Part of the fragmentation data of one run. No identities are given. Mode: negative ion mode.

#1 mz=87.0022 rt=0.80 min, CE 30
87.002/999; 68.798/19; 68.677/18; 61.569/16; 53.943/16

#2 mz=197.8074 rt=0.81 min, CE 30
197.807/999; 162.838/884; 160.841/340; 153.900/23; 141.912/21; 61.987/30

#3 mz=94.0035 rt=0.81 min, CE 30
94.004/999; 81.396/652; 60.119/642; 59.045/643; 56.484/715; 50.530/681

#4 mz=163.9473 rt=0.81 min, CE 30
163.947/74; 83.990/999

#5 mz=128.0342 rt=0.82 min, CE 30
128.034/999; 99.571/18; 75.324/17; 68.798/17

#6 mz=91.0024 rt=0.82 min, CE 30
85.599/999; 71.200/780; 67.243/902; 63.422/857; 56.151/825; 52.248/850

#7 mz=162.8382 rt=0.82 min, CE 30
162.838/999; 83.990/10; 61.987/380

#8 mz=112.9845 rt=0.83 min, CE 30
101.992/145; 85.003/999; 80.078/150; 68.994/245

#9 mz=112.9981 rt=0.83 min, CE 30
112.998/999; 85.003/933; 68.735/190; 55.320/189

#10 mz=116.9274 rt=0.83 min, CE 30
116.927/999; 108.110/7; 99.925/167; 73.028/18

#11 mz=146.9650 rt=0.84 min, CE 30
102.948/114; 87.924/51; 84.038/30; 61.987/999; 58.958/39; 54.998/29; 53.931/29

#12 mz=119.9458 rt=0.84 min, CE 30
117.807/27; 101.813/26; 93.887/25; 85.360/27; 71.545/24; 66.781/23; 61.987/999; 53.732/22

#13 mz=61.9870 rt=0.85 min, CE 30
61.987/999

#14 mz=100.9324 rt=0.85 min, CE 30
100.932/999; 89.069/12; 59.012/19

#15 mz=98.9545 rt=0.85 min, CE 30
98.955/999; 71.013/7

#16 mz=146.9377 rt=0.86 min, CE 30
102.948/209; 87.924/52; 61.987/999; 58.958/44

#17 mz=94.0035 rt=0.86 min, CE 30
94.003/999; 87.031/48; 76.713/46; 64.005/328; 60.637/46

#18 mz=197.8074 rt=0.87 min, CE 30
197.807/999; 162.838/860; 160.841/320; 153.899/23; 141.911/17; 61.987/19

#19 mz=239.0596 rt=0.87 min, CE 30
223.028/999; 91.021/57

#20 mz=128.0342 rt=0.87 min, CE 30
128.034/999; 122.142/21; 94.901/19; 83.937/19

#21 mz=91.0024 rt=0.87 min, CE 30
74.989/999; 53.816/170

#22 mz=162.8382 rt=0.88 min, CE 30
162.838/999; 61.987/309

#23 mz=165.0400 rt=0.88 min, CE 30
165.040/392; 149.009/999; 121.028/43; 93.000/35; 61.987/37

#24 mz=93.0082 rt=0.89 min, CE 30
93.008/999; 65.997/120; 65.013/400; 64.005/30

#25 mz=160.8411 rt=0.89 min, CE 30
160.841/999; 116.927/9; 73.028/21; 59.012/8

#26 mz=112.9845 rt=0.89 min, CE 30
98.282/994; 62.974/944; 56.300/999

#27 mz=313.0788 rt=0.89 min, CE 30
93.000/134; 91.021/999; 74.990/45

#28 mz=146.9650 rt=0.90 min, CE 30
128.135/43; 102.948/161; 93.993/38; 87.924/44; 61.987/999; 58.006/40

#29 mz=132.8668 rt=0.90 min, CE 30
132.867/999; 115.003/64; 71.013/51; 56.929/13

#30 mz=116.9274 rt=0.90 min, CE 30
116.927/999; 99.925/168; 73.028/21

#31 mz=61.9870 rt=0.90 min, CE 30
61.987/999

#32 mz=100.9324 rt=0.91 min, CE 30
100.932/999; 73.028/12; 59.012/17

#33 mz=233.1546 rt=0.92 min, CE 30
233.155/999; 196.877/6

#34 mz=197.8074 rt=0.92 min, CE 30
197.807/999; 162.838/903; 160.841/331; 153.899/24; 61.987/22

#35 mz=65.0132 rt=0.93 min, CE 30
65.013/999; 64.005/30

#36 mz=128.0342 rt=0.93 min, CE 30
128.034/999; 126.097/17; 82.028/24; 55.966/16; 55.022/16

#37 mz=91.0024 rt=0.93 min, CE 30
74.989/33; 64.018/160; 50.002/999

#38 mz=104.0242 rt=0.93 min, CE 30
104.024/869; 99.925/999; 74.024/468; 72.008/236

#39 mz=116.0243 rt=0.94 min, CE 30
116.024/773; 89.013/999; 65.013/387

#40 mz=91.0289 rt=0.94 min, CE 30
91.029/999; 64.018/117; 50.002/500

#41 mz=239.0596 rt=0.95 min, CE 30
223.028/999; 195.139/661; 182.058/25; 167.143/61; 154.063/200; 101.060/37; 91.021/71

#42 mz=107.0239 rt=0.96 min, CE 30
107.024/704; 65.013/999; 64.005/81

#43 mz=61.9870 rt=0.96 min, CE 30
61.987/999

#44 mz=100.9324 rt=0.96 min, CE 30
100.959/24; 100.932/999; 100.903/18; 99.925/632

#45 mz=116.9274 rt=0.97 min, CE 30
116.927/999; 99.925/192; 93.018/9; 73.028/31

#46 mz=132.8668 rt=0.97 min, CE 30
132.867/999; 115.002/55; 71.013/14; 55.055/16

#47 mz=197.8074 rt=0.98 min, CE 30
197.807/999; 162.838/904; 160.841/331

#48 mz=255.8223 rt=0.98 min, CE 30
255.822/45; 219.845/999

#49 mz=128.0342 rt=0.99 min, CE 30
128.034/999; 100.210/27; 75.651/21; 67.609/22; 60.312/23; 55.742/21; 51.662/21; 50.615/20

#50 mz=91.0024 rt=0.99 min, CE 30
80.765/127; 75.710/119; 64.018/607; 50.002/999

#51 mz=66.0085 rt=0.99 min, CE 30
66.008/999

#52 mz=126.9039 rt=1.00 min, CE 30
126.904/999; 126.880/10

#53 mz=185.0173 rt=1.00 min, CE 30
185.017/999; 158.023/15; 141.091/17; 101.861/13; 66.008/21

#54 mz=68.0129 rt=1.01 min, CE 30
68.013/999; 65.997/34; 50.002/230

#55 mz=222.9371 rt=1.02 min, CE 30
126.904/999

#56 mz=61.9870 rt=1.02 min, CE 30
61.987/999

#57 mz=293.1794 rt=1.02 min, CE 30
293.180/999; 221.154/5; 193.158/7; 96.959/224

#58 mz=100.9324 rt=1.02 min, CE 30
100.932/999; 85.120/11

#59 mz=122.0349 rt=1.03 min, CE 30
122.032/238; 95.962/108; 95.024/999; 61.987/628

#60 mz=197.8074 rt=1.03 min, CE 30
197.807/999; 162.838/985; 160.841/378

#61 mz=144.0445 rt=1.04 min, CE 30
144.045/999; 116.049/9

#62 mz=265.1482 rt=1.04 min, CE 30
265.148/999; 206.854/60; 96.959/327; 57.974/8

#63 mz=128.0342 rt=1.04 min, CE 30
128.034/999; 73.970/18; 56.421/15

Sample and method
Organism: Arabidopsis thaliana
Mass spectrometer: Thermo Q Exactive HF hybrid Orbitrap
Method: HILIC amide, negative mode
Material: plant tissue
Data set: Arabidopsis Nit1 knockout metabolomics
